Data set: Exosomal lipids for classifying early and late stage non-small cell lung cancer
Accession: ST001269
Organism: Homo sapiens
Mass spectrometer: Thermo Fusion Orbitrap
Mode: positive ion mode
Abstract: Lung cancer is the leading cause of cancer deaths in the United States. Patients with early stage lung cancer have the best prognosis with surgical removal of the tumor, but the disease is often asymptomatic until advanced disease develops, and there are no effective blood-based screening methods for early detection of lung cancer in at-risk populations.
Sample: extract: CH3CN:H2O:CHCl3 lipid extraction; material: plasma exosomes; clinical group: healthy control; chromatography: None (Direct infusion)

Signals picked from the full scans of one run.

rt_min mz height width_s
6.64 376.319 1.6e5 16
6.64 812.616 7.8e4 140
6.64 747.629 5.8e4 70
6.64 698.662 5.7e4 183
6.64 592.390 5.3e4 65
6.64 432.238 5.2e4 113
6.64 186.149 5.0e4 140
6.64 290.296 4.8e4 81
6.64 532.411 4.7e4 183
6.64 846.755 4.7e4 92
6.64 212.149 4.6e4 65
6.64 901.805 4.6e4 59
6.64 674.593 4.5e4 167
6.64 278.245 4.2e4 135
6.64 670.641 4.1e4 65
6.64 214.180 4.1e4 59
6.64 334.235 4.0e4 65
6.73 217.107 6.1e4 65
6.73 278.211 5.7e4 108
6.73 737.167 3.8e4 32
6.82 669.180 6.1e4 183
6.82 530.861 4.0e4 48
6.82 560.872 3.6e4 27
6.91 167.070 9.4e4 167
6.91 490.869 5.5e4 43
6.91 709.136 5.4e4 108
6.91 299.314 4.3e4 167
7.00 301.329 4.3e4 32
7.09 388.128 5.9e4 119
7.09 610.915 5.8e4 97
7.09 694.832 5.4e4 43
7.09 601.192 5.4e4 108
7.09 404.915 5.3e4 43
7.09 542.927 5.3e4 38
7.09 301.211 4.3e4 135
7.09 397.230 4.3e4 38
7.09 777.123 4.2e4 92
7.18 505.174 4.0e4 38
7.27 198.185 7.7e4 264
7.27 195.138 4.9e4 97
7.27 640.490 4.2e4 70
7.36 898.786 5.0e4 145
7.36 443.273 4.5e4 70
7.45 776.599 5.8e4 119
7.45 430.301 5.5e4 97
7.45 746.646 5.3e4 54
7.45 630.406 4.5e4 27
7.45 522.452 4.1e4 97
7.54 808.585 1.5e5 156
7.54 780.552 7.4e4 167
7.54 470.296 6.2e4 124
7.54 713.422 6.1e4 275
7.54 1022.770 5.2e4 151
7.54 710.417 3.7e4 43
7.63 257.267 5.1e4 178
7.63 200.165 5.0e4 210
7.63 849.774 4.9e4 242
7.63 290.296 4.7e4 48
7.63 766.575 4.6e4 145
7.63 199.133 4.5e4 108
7.63 512.504 3.9e4 75
7.72 881.757 5.9e4 232
7.72 606.406 5.7e4 302
7.72 469.329 5.5e4 269
7.72 687.442 5.1e4 183
7.72 490.286 4.9e4 75
7.72 611.184 4.7e4 189
7.72 606.871 4.7e4 75
7.72 524.371 4.3e4 162
7.72 257.179 4.2e4 59
7.81 601.192 5.7e4 129
7.90 496.806 5.3e4 135
7.90 1008.908 4.8e4 226
7.90 558.312 4.8e4 75
7.90 434.286 4.5e4 59
7.90 624.468 4.3e4 43
7.98 584.427 5.1e4 259
8.07 362.330 5.9e4 75
8.07 346.295 5.7e4 248
8.07 193.159 4.3e4 75
8.07 627.487 4.0e4 81
8.16 594.509 5.1e4 75
8.16 490.322 4.9e4 237
8.16 539.435 4.8e4 81
8.25 216.923 8.2e4 65
8.25 558.857 5.4e4 92
8.25 598.848 4.4e4 48
8.34 653.415 6.5e4 221
8.52 812.615 6.8e4 113
8.52 662.432 5.3e4 113
8.52 768.590 4.0e4 43
8.52 505.174 3.8e4 38
8.61 551.217 4.9e4 27
8.61 709.136 4.4e4 108
8.70 780.553 5.7e4 22
8.70 320.256 5.3e4 285
8.70 762.592 4.5e4 65
8.79 254.248 5.6e4 194
8.79 685.203 5.3e4 232
8.79 316.285 5.2e4 242
8.88 497.343 4.6e4 102
8.88 789.540 4.4e4 38
8.88 432.238 4.0e4 65
8.88 401.262 3.8e4 32
8.97 794.606 5.0e4 237
8.97 379.249 4.8e4 70
8.97 277.216 4.3e4 54
8.97 406.353 4.1e4 43
8.97 322.272 4.0e4 92
9.06 1213.896 6.8e4 48
9.06 272.278 5.4e4 54
9.06 242.248 4.8e4 162
9.06 630.406 4.7e4 92
9.06 478.312 4.6e4 48
9.06 408.252 4.5e4 38
9.06 624.468 4.4e4 43
9.06 602.338 4.2e4 102
9.06 186.149 4.2e4 92
9.15 874.728 5.1e4 210
9.15 430.301 4.6e4 70
9.15 480.353 3.9e4 48
9.15 246.270 3.8e4 38
9.24 265.180 5.9e4 81
9.24 414.270 5.2e4 81
9.24 532.411 5.0e4 75
9.24 230.175 5.0e4 232
9.24 358.244 4.7e4 70
9.24 704.578 4.6e4 183
9.24 300.253 4.4e4 81
9.24 203.143 4.2e4 32
9.24 607.549 3.8e4 59
9.51 185.117 3.5e4 38
9.69 329.243 4.4e4 43
9.69 301.211 4.3e4 70
9.87 542.927 5.7e4 32
9.87 251.164 5.3e4 145
9.87 898.786 4.5e4 108
9.96 786.601 5.8e5 302
9.96 995.986 5.5e4 43
9.96 326.217 5.3e4 145
10.05 551.632 5.7e4 27
10.05 662.432 4.5e4 22
10.14 745.514 5.7e4 43
